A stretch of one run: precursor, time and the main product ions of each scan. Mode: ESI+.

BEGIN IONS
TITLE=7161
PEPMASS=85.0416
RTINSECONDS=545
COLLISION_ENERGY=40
57.053 100
56.050 35
57.047 16
END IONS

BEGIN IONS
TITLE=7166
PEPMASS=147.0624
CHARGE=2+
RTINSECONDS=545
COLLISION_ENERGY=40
84.045 100
130.050 68
228.585 22
96.917 14
83.454 12
87.040 12
65.659 12
228.562 12
51.076 11
139.896 11
54.389 11
63.394 10
END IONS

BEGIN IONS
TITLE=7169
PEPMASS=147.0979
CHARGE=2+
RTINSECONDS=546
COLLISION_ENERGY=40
84.045 100
130.050 83
101.071 6
102.055 4
END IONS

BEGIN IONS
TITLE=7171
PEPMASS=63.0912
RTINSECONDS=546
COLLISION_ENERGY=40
63.091 100
END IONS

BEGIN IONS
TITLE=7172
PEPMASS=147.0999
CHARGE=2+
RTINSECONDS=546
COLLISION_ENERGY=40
84.045 100
130.050 90
101.071 6
102.055 4
END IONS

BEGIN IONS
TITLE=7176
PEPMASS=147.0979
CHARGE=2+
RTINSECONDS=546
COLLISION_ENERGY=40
84.045 100
130.050 90
51.761 12
105.533 12
END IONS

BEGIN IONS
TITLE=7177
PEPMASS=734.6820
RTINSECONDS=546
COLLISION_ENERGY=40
304.225 100
88.126 30
449.528 30
70.066 29
61.996 28
83.953 27
END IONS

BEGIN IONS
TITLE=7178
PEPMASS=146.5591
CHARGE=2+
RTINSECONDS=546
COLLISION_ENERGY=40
84.045 100
130.050 80
101.071 6
102.055 4
END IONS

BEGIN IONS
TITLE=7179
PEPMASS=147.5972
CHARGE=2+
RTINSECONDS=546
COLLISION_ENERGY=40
84.045 100
130.050 49
131.054 14
85.048 12
102.055 7
63.549 6
96.267 5
73.407 5
219.483 5
88.040 5
END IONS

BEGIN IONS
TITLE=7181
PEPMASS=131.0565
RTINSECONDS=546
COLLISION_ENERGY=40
85.048 100
131.054 37
84.045 27
86.032 6
90.055 5
57.053 3
103.059 2
END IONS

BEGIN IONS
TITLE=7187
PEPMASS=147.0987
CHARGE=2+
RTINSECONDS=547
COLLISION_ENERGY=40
84.045 100
130.050 78
231.066 14
182.335 13
99.990 12
53.174 11
75.806 11
194.732 10
END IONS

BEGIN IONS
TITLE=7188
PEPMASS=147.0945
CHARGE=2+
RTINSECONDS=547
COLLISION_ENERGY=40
84.045 100
130.050 76
231.065 14
80.862 12
244.936 12
109.243 11
67.674 11
101.682 11
58.759 10
222.197 10
74.237 8
END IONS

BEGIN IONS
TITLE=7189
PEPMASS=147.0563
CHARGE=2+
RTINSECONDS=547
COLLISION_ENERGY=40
84.045 100
130.050 84
101.071 7
102.055 5
END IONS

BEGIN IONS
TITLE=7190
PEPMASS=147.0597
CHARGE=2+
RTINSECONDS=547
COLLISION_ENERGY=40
84.045 100
130.050 82
101.071 7
102.055 5
END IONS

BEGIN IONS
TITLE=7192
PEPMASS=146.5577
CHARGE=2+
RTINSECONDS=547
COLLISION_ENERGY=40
84.045 100
130.050 72
101.071 7
102.055 3
END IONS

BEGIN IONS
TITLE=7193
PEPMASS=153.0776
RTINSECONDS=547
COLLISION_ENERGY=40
88.058 100
89.055 49
106.069 31
135.068 25
107.066 15
136.064 12
153.079 6
59.060 4
93.070 2
60.057 2
END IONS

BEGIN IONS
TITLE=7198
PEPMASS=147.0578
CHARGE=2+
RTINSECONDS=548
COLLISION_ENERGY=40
84.045 100
130.051 70
57.141 13
59.564 13
217.315 12
121.724 11
105.921 11
135.583 11
101.411 10
55.125 10
END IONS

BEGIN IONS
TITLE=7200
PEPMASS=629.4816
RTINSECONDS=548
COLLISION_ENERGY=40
304.211 100
225.988 65
140.028 53
209.959 49
76.936 49
446.494 48
END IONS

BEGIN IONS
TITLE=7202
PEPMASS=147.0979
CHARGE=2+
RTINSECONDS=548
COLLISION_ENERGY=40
84.045 100
130.050 85
101.071 7
102.055 5
END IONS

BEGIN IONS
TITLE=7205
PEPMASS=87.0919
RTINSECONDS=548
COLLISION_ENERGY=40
87.092 100
70.065 44
70.029 16
END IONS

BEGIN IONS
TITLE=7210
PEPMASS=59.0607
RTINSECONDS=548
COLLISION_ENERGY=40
59.061 100
51.022 1
END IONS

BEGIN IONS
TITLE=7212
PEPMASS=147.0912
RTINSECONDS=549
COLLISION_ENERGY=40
84.045 100
130.050 62
111.242 14
53.799 13
END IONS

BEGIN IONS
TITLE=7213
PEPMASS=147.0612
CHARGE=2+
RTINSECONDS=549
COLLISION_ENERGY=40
84.045 100
130.050 84
89.731 17
163.842 16
171.055 15
152.595 15
END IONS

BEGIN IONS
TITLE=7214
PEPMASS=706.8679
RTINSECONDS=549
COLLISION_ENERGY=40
304.216 100
221.070 41
304.263 41
88.035 40
186.223 38
END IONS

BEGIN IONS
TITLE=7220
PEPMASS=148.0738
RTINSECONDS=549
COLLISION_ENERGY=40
84.045 100
85.048 68
131.053 62
75.305 21
91.665 18
END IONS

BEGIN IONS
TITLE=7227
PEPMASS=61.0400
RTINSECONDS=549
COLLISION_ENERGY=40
61.040 100
67.071 2
78.663 2
81.424 2
80.700 2
78.705 2
END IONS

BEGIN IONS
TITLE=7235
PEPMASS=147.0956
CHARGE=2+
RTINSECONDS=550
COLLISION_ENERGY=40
84.045 100
130.050 85
226.128 63
78.852 26
226.107 25
249.008 24
175.118 23
165.015 22
66.880 21
83.145 21
END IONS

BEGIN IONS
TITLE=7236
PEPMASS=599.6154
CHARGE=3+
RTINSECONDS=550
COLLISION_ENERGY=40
445.252 100
661.327 82
129.103 47
217.083 45
189.088 38
171.077 36
175.120 34
574.296 32
791.388 31
129.066 30
790.875 29
1023.417 26
662.331 24
158.094 22
END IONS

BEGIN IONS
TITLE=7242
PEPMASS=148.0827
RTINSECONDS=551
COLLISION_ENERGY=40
84.045 100
85.048 99
131.054 60
73.145 28
130.581 27
103.577 23
END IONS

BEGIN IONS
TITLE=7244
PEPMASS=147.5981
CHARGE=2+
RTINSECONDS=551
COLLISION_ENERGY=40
84.045 100
130.050 48
131.053 13
108.212 10
206.236 9
62.134 9
126.421 9
189.056 8
89.414 7
END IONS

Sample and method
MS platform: Thermo Q Exactive HF-X Orbitrap
Run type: pooled QC
Method: positive ion data-dependent MS/MS
Sample: chromatography: HILIC; SeQuant ZIC- pHILIC (150 x 2.1mm,5um); material: Blood (serum)
Study: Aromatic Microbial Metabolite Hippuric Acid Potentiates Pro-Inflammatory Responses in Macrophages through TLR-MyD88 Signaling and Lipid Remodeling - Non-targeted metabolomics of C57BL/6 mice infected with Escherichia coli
